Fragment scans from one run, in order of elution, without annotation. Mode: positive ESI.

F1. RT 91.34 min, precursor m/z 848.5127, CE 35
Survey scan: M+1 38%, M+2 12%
{"mzs": [313.0017,373.2609,377.2440,436.4396,463.3687,476.1753,488.6765,630.5247,681.2098,725.5107,727.3011,743.6296,778.8773,831.0198,834.5556], "intensities": [10,3,4,11,8,8,9,10,10,4,22,21,8,100,7]}

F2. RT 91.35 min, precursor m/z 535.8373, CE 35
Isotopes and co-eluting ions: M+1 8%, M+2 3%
{"mzs": [169.0034,249.9102,254.8159,255.8892,313.1630,335.2293,364.7587,382.3488,385.3160,392.4269,399.2567,423.9484,433.0865,443.1723,453.1168,475.2046,489.0441,492.0547,500.3063,503.5176,504.3577,505.1531,507.2463,517.4613,518.5662,521.5986,526.8081], "intensities": [5,5,5,6,27,6,4,18,41,6,7,28,5,7,7,23,26,12,15,8,4,18,5,100,33,4,18]}

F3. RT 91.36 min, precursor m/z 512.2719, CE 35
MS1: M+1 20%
{"mzs": [223.2787,239.2664,243.2246,365.2474,376.3345,424.4551,444.8890,454.4478,458.1227,466.2137,468.3212,480.9307,483.2433,484.1849,493.9660,495.1782], "intensities": [5,8,5,8,10,4,11,9,16,15,5,5,25,17,100,35]}

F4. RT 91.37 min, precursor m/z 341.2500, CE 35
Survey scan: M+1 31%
{"mzs": [169.0324,247.1264,295.3454,305.3290,323.2445], "intensities": [4,3,4,7,100]}

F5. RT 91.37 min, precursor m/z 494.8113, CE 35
{"mzs": [409.3449,445.4798,453.9118,461.1333,467.2538,471.5586,476.3371,477.1601,479.0563], "intensities": [4,3,100,2,2,17,2,11,2]}

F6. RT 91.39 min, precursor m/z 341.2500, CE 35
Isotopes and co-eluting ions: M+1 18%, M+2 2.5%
{"mzs": [168.9849,187.0314,223.1472,305.3363,313.2735,323.2604], "intensities": [2,2,2,4,3,100]}

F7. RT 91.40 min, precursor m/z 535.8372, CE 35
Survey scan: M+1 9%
{"mzs": [303.3532,399.0892,408.7061,493.1220,502.5176,505.1596,517.2867,518.2120], "intensities": [32,10,50,15,9,91,100,13]}

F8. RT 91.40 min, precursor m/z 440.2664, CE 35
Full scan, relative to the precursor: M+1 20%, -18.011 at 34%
{"mzs": [135.0151,153.1185,155.1374,225.1100,269.0536,272.0753,281.1935,339.3622,359.2848,369.9934,375.0668,377.8552,380.8156,387.2730,390.9597,394.1475,394.8685,399.0038,404.0346,405.0946,409.9207,417.1133,422.0275,422.9500,425.1541], "intensities": [18,9,3,8,7,6,2,2,3,9,8,2,7,5,9,8,5,16,3,24,4,16,100,9,17]}

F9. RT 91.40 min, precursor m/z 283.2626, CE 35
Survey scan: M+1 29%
{"mzs": [82.9541,95.0580,100.8669,106.9673,109.0286,115.0348,123.0211,129.0118,132.9990,135.0294,137.0233,149.0901,163.1950,164.9801,169.1041,177.1278,181.0491,187.1928,199.1750,225.1923,237.1716,239.1039,247.2683,251.2552,255.8118,262.8864,265.2618,269.1290], "intensities": [4,4,8,3,3,8,2,3,8,9,5,18,2,3,6,8,4,2,2,16,4,4,29,2,2,9,100,4]}

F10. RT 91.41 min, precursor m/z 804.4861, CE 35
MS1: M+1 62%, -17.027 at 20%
{"mzs": [267.2638,309.0016,357.0475,397.0167,441.2249,478.1488,547.6236,567.6789,611.2889,634.5696,683.2686,699.3243,700.7418,711.8871,721.3890,766.7484,769.1574,785.5748,787.3384], "intensities": [3,5,5,2,7,2,4,3,5,2,20,9,3,3,2,2,3,4,100]}

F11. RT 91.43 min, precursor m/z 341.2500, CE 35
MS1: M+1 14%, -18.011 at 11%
{"mzs": [135.1309,173.1196,187.0755,211.2022,305.2702,323.3303], "intensities": [2,2,2,2,5,100]}

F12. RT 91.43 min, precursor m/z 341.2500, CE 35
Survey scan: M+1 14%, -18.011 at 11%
{"mzs": [175.1326,249.0535,301.2638,311.0753,325.3312,326.3432], "intensities": [4,4,3,2,100,2]}

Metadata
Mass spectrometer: LTQ-FT (Thermo Fisher Scientific)
Sample: a blank or control run
Data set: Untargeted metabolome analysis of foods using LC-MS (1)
